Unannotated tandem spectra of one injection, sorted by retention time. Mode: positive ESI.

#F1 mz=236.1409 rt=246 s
High [above 25% of base peak]: m/z 128.971, 136.048, 138.048, 142.121, 143.118
Mid [5-25%]: m/z 96.021, 100.075, 123.114, 139.976, 142.089, 149.031, 182.916, 193.084, 196.920

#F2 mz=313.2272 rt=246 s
High [above 25% of base peak]: m/z 98.100, 141.026, 156.885, 168.095, 183.110, 184.114, 185.113, 196.113, 198.129, 212.140, 226.157, 251.915, 268.196, 313.225

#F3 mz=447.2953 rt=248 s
High [above 25% of base peak]: m/z 182.927, 185.041, 200.187, 205.174, 210.081, 212.915, 228.923, 290.866, 295.002, 299.831, 300.066, 342.247, 428.230, 432.520

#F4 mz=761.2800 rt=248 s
High [above 25% of base peak]: m/z 391.129, 392.133, 393.125
Mid [5-25%]: m/z 118.143, 277.158, 304.957, 363.903, 393.193, 394.127, 395.121, 400.835, 413.122, 522.104, 673.068

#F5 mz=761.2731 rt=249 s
High [above 25% of base peak]: m/z 391.126, 392.134, 393.122
Mid [5-25%]: m/z 69.962, 198.933, 213.028, 253.100, 319.104, 353.861, 391.757, 394.126, 395.126, 409.130, 433.828

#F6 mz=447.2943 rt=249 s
High [above 25% of base peak]: m/z 447.288
Mid [5-25%]: m/z 112.113, 162.020, 162.798, 171.097, 184.124, 198.986, 226.936, 263.121, 285.060, 318.099, 323.252, 351.421, 383.010

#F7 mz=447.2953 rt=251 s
High [above 25% of base peak]: m/z 186.922, 262.176, 272.952, 277.088, 412.931, 431.105, 447.292
Mid [5-25%]: m/z 219.992, 230.924, 269.014, 291.036, 340.279, 385.229, 390.769

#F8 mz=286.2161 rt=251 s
High [above 25% of base peak]: m/z 62.936, 114.916, 125.984, 156.086, 171.073, 171.099, 180.074, 185.118, 209.107, 211.135, 219.083, 239.997, 265.078, 268.208

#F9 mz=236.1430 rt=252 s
High [above 25% of base peak]: m/z 136.045, 138.960, 142.119, 151.074, 160.909, 161.058, 193.086, 200.945, 204.069, 208.102, 220.107
Low [below 5%]: m/z 227.864

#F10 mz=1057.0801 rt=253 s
High [above 25% of base peak]: m/z 136.072, 360.863, 514.969, 595.131, 943.995, 945.006
Mid [5-25%]: m/z 303.138, 364.985, 519.800, 577.942, 702.115, 758.107, 799.755, 946.010

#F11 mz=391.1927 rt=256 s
High [above 25% of base peak]: m/z 107.079, 149.025, 161.096, 186.106, 197.090, 213.101, 223.112, 236.047, 237.132, 264.152, 277.174, 284.194, 329.852, 347.180

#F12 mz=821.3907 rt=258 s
High [above 25% of base peak]: m/z 153.087, 171.076, 235.112, 237.122, 253.119, 275.140, 335.162, 353.173, 371.189, 373.179
Mid [5-25%]: m/z 187.111, 239.140, 277.155, 391.190

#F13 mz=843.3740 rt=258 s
High [above 25% of base peak]: m/z 433.175, 438.256, 451.189
Mid [5-25%]: m/z 256.095, 307.714, 329.303, 417.229, 432.126, 434.182, 435.184, 446.842, 452.190, 453.201, 840.380

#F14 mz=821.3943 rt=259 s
High [above 25% of base peak]: m/z 121.067, 151.088, 235.108, 237.123, 253.119, 254.124, 255.123, 273.125, 277.157, 279.133, 289.156, 335.158, 353.176, 411.198

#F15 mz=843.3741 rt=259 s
High [above 25% of base peak]: m/z 433.177, 434.178, 438.255, 451.188
Mid [5-25%]: m/z 53.059, 130.064, 139.052, 177.103, 238.888, 363.086, 399.269, 435.172, 452.183, 479.133

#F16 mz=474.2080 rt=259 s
High [above 25% of base peak]: m/z 98.977, 102.096, 192.887, 240.117, 294.161, 312.250, 379.116, 433.180, 434.175
Mid [5-25%]: m/z 193.048, 309.835, 323.148, 397.141, 427.126

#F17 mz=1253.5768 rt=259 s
High [above 25% of base peak]: m/z 202.007, 227.131, 399.270, 399.871, 433.182, 434.176, 439.254, 510.512, 627.355, 695.732, 734.072, 781.321, 790.573, 1017.867

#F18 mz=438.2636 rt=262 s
High [above 25% of base peak]: m/z 209.092, 236.100, 241.003, 253.141, 281.102, 300.886, 375.085, 391.458, 420.219, 420.261, 421.256, 428.299, 436.274, 438.263

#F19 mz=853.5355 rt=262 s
High [above 25% of base peak]: m/z 438.259, 439.265
Mid [5-25%]: m/z 320.360, 367.041, 420.244, 441.275, 537.373, 537.399, 538.393, 562.146, 595.010, 614.613, 649.087, 668.191

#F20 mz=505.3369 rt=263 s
High [above 25% of base peak]: m/z 505.334
Mid [5-25%]: m/z 237.101, 248.156, 254.905, 271.042, 300.752, 358.052, 358.941, 373.907, 430.857, 503.320
Low [below 5%]: m/z 274.055, 367.049, 375.062

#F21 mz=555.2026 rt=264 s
High [above 25% of base peak]: m/z 236.158, 237.077, 237.106, 237.153, 360.780
Mid [5-25%]: m/z 236.183, 238.157, 243.979, 280.918, 331.188, 394.073, 402.933, 457.070, 553.436

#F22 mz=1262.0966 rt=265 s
High [above 25% of base peak]: m/z 341.073, 345.225, 359.089, 513.286, 943.997, 944.996
Mid [5-25%]: m/z 339.729, 472.816, 640.873, 651.956, 695.806, 739.530, 793.761, 850.834

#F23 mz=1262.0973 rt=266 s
High [above 25% of base peak]: m/z 316.691, 342.093, 343.076, 361.094, 473.175, 628.757, 754.758, 768.065, 943.990, 944.092, 944.542, 945.001, 968.822, 1061.417

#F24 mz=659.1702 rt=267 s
High [above 25% of base peak]: m/z 225.052, 233.073, 319.093, 320.102, 341.076, 357.047, 358.050, 361.045, 361.098, 375.043, 607.396
Mid [5-25%]: m/z 308.135, 324.087, 441.014

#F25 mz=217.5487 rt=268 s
High [above 25% of base peak]: m/z 101.063, 106.070, 119.014, 123.981, 141.004, 149.125, 157.030, 159.019, 162.149, 177.143, 181.062, 182.075, 202.081, 215.079

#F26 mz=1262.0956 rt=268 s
High [above 25% of base peak]: m/z 107.962, 132.989, 243.752, 314.997, 341.079, 353.248, 359.082, 504.446, 577.995, 602.745, 848.038, 943.990, 985.896, 992.356

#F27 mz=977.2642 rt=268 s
High [above 25% of base peak]: m/z 341.075, 342.076, 359.085
Mid [5-25%]: m/z 225.052, 266.126, 271.065, 319.097, 374.923, 375.066, 513.020, 537.081, 585.947, 647.927, 834.845

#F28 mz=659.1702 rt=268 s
High [above 25% of base peak]: m/z 146.987, 225.050, 250.067, 301.208, 330.884, 333.986, 341.072, 342.081, 359.082, 361.019, 393.073, 432.996, 526.004, 601.984

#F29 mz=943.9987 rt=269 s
High [above 25% of base peak]: m/z 154.088, 213.938, 261.137, 301.204, 319.086, 323.074, 341.077, 480.006, 552.112, 564.230, 629.257, 631.981, 661.903, 809.999

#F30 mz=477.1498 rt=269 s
High [above 25% of base peak]: m/z 112.108, 193.042, 298.076, 300.071
Mid [5-25%]: m/z 109.065, 151.005, 153.853, 156.947, 180.154, 194.045, 216.148, 258.864, 301.067, 333.888

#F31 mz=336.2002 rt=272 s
High [above 25% of base peak]: m/z 128.048, 129.049, 146.060, 156.039, 173.069, 225.069
Mid [5-25%]: m/z 120.081, 150.129, 182.067, 192.100, 219.113, 266.192, 277.141, 311.219

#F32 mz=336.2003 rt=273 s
High [above 25% of base peak]: m/z 58.913, 102.086, 123.116, 128.050, 136.903, 146.057, 153.005, 156.041, 220.137, 250.010, 261.922, 266.190, 277.171, 318.174

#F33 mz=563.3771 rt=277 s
High [above 25% of base peak]: m/z 563.376
Mid [5-25%]: m/z 94.106, 158.959, 174.956, 193.048, 216.889, 220.938, 246.048, 304.103, 323.962, 390.250, 451.483, 515.544, 523.396

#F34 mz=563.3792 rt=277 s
High [above 25% of base peak]: m/z 563.376
Mid [5-25%]: m/z 270.207, 337.107
Low [below 5%]: m/z 202.095, 243.125, 255.017, 262.905, 320.118, 333.710, 373.699, 414.174, 453.943, 453.977, 532.740

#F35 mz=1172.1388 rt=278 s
High [above 25% of base peak]: m/z 251.124, 252.130
Mid [5-25%]: m/z 165.105, 249.145, 250.174, 250.993, 251.804, 253.113, 267.059, 267.144, 269.132, 732.127, 882.213, 1042.746

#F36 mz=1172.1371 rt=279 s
High [above 25% of base peak]: m/z 251.125, 252.131
Mid [5-25%]: m/z 175.035, 231.069, 250.184, 251.089, 269.145, 392.132, 463.218, 631.735, 641.241, 900.170, 943.967, 944.091

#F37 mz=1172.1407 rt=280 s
High [above 25% of base peak]: m/z 250.182, 251.124, 252.122
Mid [5-25%]: m/z 149.016, 226.943, 251.181, 652.805, 685.445, 757.456, 757.719, 774.854, 923.538, 945.405, 1155.934

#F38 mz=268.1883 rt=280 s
High [above 25% of base peak]: m/z 119.047, 120.074, 143.072, 144.838, 158.094, 167.080, 169.088, 172.108, 183.097, 184.095, 185.108, 196.110, 199.119, 225.135

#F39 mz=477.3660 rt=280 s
High [above 25% of base peak]: m/z 250.177, 251.181
Mid [5-25%]: m/z 104.866, 121.104, 137.129, 143.886, 157.017, 215.923, 251.126, 252.180, 367.217, 370.129, 381.049, 420.044

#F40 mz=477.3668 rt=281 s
High [above 25% of base peak]: m/z 250.177, 251.178
Mid [5-25%]: m/z 80.005, 87.017, 131.999, 208.980, 228.047, 229.969, 258.170, 325.055, 325.145, 391.395, 392.207, 402.830

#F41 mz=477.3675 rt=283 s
High [above 25% of base peak]: m/z 250.176, 251.179
Mid [5-25%]: m/z 107.964, 155.068, 212.979, 220.013, 252.175, 252.208, 297.029, 300.887, 308.111, 311.109, 313.124, 330.098

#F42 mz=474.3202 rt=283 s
High [above 25% of base peak]: m/z 250.178
Mid [5-25%]: m/z 56.010, 77.892, 144.986, 162.144, 186.017, 215.861, 218.042, 247.128, 249.085, 251.178, 268.137, 371.156, 430.287

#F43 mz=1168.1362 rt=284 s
High [above 25% of base peak]: m/z 226.960, 247.127, 248.135, 248.166, 250.182, 251.126, 516.801, 523.824, 561.359, 607.720, 794.580, 915.986, 943.991, 1165.040

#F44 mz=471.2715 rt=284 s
High [above 25% of base peak]: m/z 247.127, 250.177
Mid [5-25%]: m/z 135.002, 206.202, 225.058, 247.900, 248.136, 250.142, 251.173, 251.201, 252.126, 258.884, 303.101, 394.453

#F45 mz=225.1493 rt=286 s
High [above 25% of base peak]: m/z 55.986, 111.045, 121.069, 121.101, 126.971, 127.070, 149.026, 149.092, 150.070, 165.132, 171.092, 177.092, 195.100, 210.121

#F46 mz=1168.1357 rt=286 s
High [above 25% of base peak]: m/z 247.129, 249.111, 250.180, 251.050, 251.125, 265.132, 318.163, 752.267, 774.793, 811.433, 886.144, 944.000, 974.239, 1087.836

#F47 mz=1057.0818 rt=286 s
High [above 25% of base peak]: m/z 51.023, 121.029, 136.074, 283.161, 525.179, 702.411, 731.821, 762.367, 768.794, 831.760, 842.397, 943.998, 944.977
Mid [5-25%]: m/z 718.129

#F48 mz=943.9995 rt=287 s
High [above 25% of base peak]: m/z 241.068, 328.131, 509.901, 546.756, 590.891, 613.090, 623.985, 628.184, 666.859, 701.767, 726.859, 873.780, 940.582, 944.007

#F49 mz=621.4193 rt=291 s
High [above 25% of base peak]: m/z 621.417
Mid [5-25%]: m/z 97.063
Low [below 5%]: m/z 261.147, 266.165, 273.176, 286.938, 293.170, 343.378, 360.958, 390.423, 413.133, 471.345, 571.781, 605.440

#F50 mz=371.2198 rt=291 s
High [above 25% of base peak]: m/z 104.044, 107.089, 109.061, 121.089, 153.082, 158.969, 163.943, 167.039, 187.061, 213.011, 213.167, 266.152, 272.141, 331.227

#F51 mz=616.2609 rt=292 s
High [above 25% of base peak]: m/z 117.083, 152.998, 183.008, 216.048, 242.968, 283.144, 285.023, 407.738, 530.606, 557.254, 558.222, 573.186, 574.235, 575.237

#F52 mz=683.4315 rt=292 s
High [above 25% of base peak]: m/z 353.207
Mid [5-25%]: m/z 354.212, 355.208, 371.220, 372.216
Low [below 5%]: m/z 193.801, 345.121, 394.249, 415.009, 435.181, 507.750, 518.114, 533.315, 658.410

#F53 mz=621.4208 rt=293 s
High [above 25% of base peak]: m/z 621.417
Low [below 5%]: m/z 102.066, 139.074, 233.006, 354.210, 398.185, 402.215, 404.805, 416.165, 434.160, 447.280, 480.154, 549.374, 613.336

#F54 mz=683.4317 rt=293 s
High [above 25% of base peak]: m/z 353.205, 354.208, 371.216
Mid [5-25%]: m/z 160.085, 268.857, 298.077, 310.866, 323.102, 352.758, 468.200, 514.143, 516.298, 575.762, 638.386

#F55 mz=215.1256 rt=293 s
High [above 25% of base peak]: m/z 158.009, 171.110, 172.099, 185.098, 198.986
Mid [5-25%]: m/z 141.066, 170.041, 173.115, 173.170, 184.089

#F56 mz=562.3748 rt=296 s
High [above 25% of base peak]: m/z 123.116, 140.009, 147.127, 219.176, 275.117, 288.914, 362.264, 364.275, 382.009, 395.980, 397.260, 427.707, 471.562, 541.287

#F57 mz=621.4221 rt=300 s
High [above 25% of base peak]: m/z 141.975, 325.052, 327.756, 497.994, 619.402, 621.416
Mid [5-25%]: m/z 190.985, 218.901, 310.863, 360.244, 365.210, 425.064, 479.727, 485.306

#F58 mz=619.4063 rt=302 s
High [above 25% of base peak]: m/z 222.141, 268.844, 269.109, 289.158, 376.104, 440.420, 441.194, 461.746, 477.010, 523.196, 542.195, 557.988, 591.375, 619.407

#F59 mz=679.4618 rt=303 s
High [above 25% of base peak]: m/z 454.983, 462.897, 679.456
Mid [5-25%]: m/z 198.840, 280.098, 302.055, 406.850, 415.284, 455.505, 482.901, 539.214, 608.309, 622.018, 625.015

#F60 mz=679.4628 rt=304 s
High [above 25% of base peak]: m/z 679.456
Mid [5-25%]: m/z 187.968, 229.878, 264.198, 317.137, 389.107, 390.203, 401.130, 411.711, 420.146, 487.344, 509.816, 554.008, 670.751

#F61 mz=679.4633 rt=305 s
High [above 25% of base peak]: m/z 679.458
Low [below 5%]: m/z 124.068, 280.178, 286.901, 300.883, 311.969, 314.997, 328.838, 336.132, 387.832, 425.056, 429.272, 546.365, 674.927

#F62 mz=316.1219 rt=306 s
High [above 25% of base peak]: m/z 78.882, 116.063, 123.118, 126.010, 133.081, 154.011, 161.124, 168.077, 236.180, 259.258, 275.091, 305.044, 314.283, 314.354

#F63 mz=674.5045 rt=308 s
High [above 25% of base peak]: m/z 97.059, 107.962, 115.070, 116.103, 259.880, 307.175, 317.205, 319.214, 328.935, 351.204, 436.079, 487.316, 567.867, 655.487

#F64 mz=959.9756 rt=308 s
High [above 25% of base peak]: m/z 269.168, 286.106, 315.110, 332.991, 368.905, 432.152, 599.817, 675.942, 731.783, 759.369, 778.326, 781.623, 783.906, 919.098

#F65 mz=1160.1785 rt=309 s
High [above 25% of base peak]: m/z 239.158, 944.992
Mid [5-25%]: m/z 151.115, 237.109, 237.166, 247.132, 301.142, 437.202, 697.025, 704.866, 797.692, 862.632, 882.652, 944.007

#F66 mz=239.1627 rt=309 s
High [above 25% of base peak]: m/z 98.975, 101.945, 131.056, 132.899, 135.120, 140.044, 142.063, 171.107, 172.112, 182.069, 185.120, 191.073, 208.135, 222.102

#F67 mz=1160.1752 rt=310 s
High [above 25% of base peak]: m/z 239.160, 943.986, 944.971, 1023.726
Mid [5-25%]: m/z 235.135, 237.117, 239.203, 244.141, 507.944, 799.919, 892.727, 913.104, 927.371, 945.014

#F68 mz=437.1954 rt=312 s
High [above 25% of base peak]: m/z 145.060, 202.948, 269.936, 303.119, 304.113, 363.284, 412.814, 437.192
Mid [5-25%]: m/z 163.106, 185.930, 265.137, 269.106, 317.389, 386.942

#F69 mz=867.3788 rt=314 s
High [above 25% of base peak]: m/z 453.166, 454.168
Mid [5-25%]: m/z 294.233, 334.696, 455.164, 456.163
Low [below 5%]: m/z 133.087, 142.994, 292.746, 382.309, 407.935, 448.169, 451.229, 719.671

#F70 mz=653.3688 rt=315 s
High [above 25% of base peak]: m/z 437.191
Mid [5-25%]: m/z 130.010, 192.982, 252.904, 277.758, 291.036, 325.001, 432.681, 436.815, 437.035, 438.193, 439.200, 471.143, 515.110

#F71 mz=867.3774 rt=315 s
High [above 25% of base peak]: m/z 453.163, 454.170, 455.169
Mid [5-25%]: m/z 133.071, 424.002, 437.189, 455.240, 456.173
Low [below 5%]: m/z 334.321, 356.664, 379.749, 508.549, 525.110, 637.160

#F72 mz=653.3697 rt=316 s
High [above 25% of base peak]: m/z 437.194, 438.198
Mid [5-25%]: m/z 167.938, 170.894, 201.047, 208.831, 236.967, 241.792, 329.040, 423.220, 428.848, 434.957, 554.125, 569.315

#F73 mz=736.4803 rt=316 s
High [above 25% of base peak]: m/z 371.091, 437.189, 438.193, 714.362
Mid [5-25%]: m/z 174.220, 239.092, 244.303, 282.850, 307.067, 398.933, 422.462, 437.031, 574.741, 587.128

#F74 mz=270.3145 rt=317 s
High [above 25% of base peak]: m/z 270.311
Mid [5-25%]: m/z 89.970, 105.027, 107.081, 115.951, 156.170, 156.942, 157.179, 158.187, 163.040, 182.093, 210.127, 211.934, 251.018

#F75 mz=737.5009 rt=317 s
High [above 25% of base peak]: m/z 737.498
Mid [5-25%]: m/z 203.021, 222.999, 258.909, 265.066, 332.932, 384.815, 437.191, 438.176, 446.464, 453.176, 472.807, 523.824, 591.573

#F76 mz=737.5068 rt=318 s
High [above 25% of base peak]: m/z 737.505
Mid [5-25%]: m/z 274.101, 292.876, 352.844, 444.297, 471.181, 508.994, 535.031, 643.940, 682.545, 682.821, 682.857, 727.788, 728.561

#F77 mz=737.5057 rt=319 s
High [above 25% of base peak]: m/z 737.498
Mid [5-25%]: m/z 134.102, 246.954, 301.177, 369.146, 394.971, 437.198, 438.210, 442.143, 502.129, 502.753, 543.239, 543.947, 598.005

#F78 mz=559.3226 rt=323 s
High [above 25% of base peak]: m/z 271.058, 291.152
Mid [5-25%]: m/z 66.892, 75.950, 150.060, 192.073, 222.150, 268.091, 270.132, 289.307, 309.004, 345.023, 361.265, 399.963

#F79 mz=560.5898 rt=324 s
High [above 25% of base peak]: m/z 194.150, 205.907, 251.804, 271.055, 272.057, 293.036, 299.156, 309.005, 311.053, 345.032, 346.039, 347.010, 408.213, 537.077

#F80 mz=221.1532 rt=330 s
High [above 25% of base peak]: m/z 109.061, 110.069, 121.064, 123.043, 124.050, 131.084, 133.101, 136.094, 144.051, 151.045, 151.107, 159.122, 169.036, 175.968

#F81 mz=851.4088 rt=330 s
High [above 25% of base peak]: m/z 437.189, 438.191
Mid [5-25%]: m/z 78.917, 112.957, 132.984, 192.128, 265.714, 332.893, 337.919, 411.658, 411.937, 416.442, 654.668, 807.992

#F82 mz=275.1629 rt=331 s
High [above 25% of base peak]: m/z 106.065, 134.065, 147.083, 151.956, 184.108, 185.121, 186.933, 188.094, 190.147, 191.001, 200.849, 204.186, 227.981, 248.837

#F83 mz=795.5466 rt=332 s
High [above 25% of base peak]: m/z 795.547
Mid [5-25%]: m/z 158.959, 281.105, 353.154, 408.301, 424.908, 489.427, 504.754, 538.115, 586.202, 613.583, 651.285, 692.576, 696.074

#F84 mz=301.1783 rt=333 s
High [above 25% of base peak]: m/z 109.105, 115.053, 137.010, 146.900, 156.041, 183.088, 189.119, 192.995, 204.889, 206.896, 212.236, 228.134, 242.179, 299.152

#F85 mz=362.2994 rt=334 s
High [above 25% of base peak]: m/z 123.116, 202.105, 252.996, 283.258, 317.128
Mid [5-25%]: m/z 103.052, 127.885, 132.874, 155.001, 219.037, 323.170, 327.233, 340.184, 340.317

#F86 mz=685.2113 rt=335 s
High [above 25% of base peak]: m/z 298.031, 354.096, 356.090
Mid [5-25%]: m/z 275.167, 299.035, 337.100, 353.199, 355.098, 382.465, 421.444, 528.330, 538.383, 558.825, 637.321

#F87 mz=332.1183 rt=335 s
High [above 25% of base peak]: m/z 114.013, 123.042, 126.006, 141.066, 154.014, 155.014, 155.068, 156.011, 170.057, 198.051, 202.106, 212.066, 230.038, 276.047

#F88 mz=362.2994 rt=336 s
High [above 25% of base peak]: m/z 102.090, 103.091, 123.115, 127.153, 190.136, 218.101, 222.123, 254.220, 284.258, 301.160, 330.982, 340.314, 360.323, 360.361

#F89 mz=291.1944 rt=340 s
High [above 25% of base peak]: m/z 119.084, 145.046, 233.150, 249.187
Mid [5-25%]: m/z 105.070, 116.978, 117.060, 130.074, 143.082, 145.010, 157.979, 178.082, 203.140, 258.045

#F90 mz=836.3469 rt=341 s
High [above 25% of base peak]: m/z 427.163, 429.157, 430.155
Mid [5-25%]: m/z 161.190, 236.143, 267.156, 327.158, 335.119, 349.022, 414.328, 428.164, 433.153, 437.198, 445.165

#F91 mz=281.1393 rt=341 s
High [above 25% of base peak]: m/z 98.973, 105.069, 120.074, 121.062, 133.062, 138.944, 147.110, 167.922, 180.093, 193.106, 196.113, 218.083, 219.096, 281.138

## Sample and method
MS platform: maXis
Extract: methanol
Dose: 10 µM
Run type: standard
Data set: NIH Pharmacologically Active Library
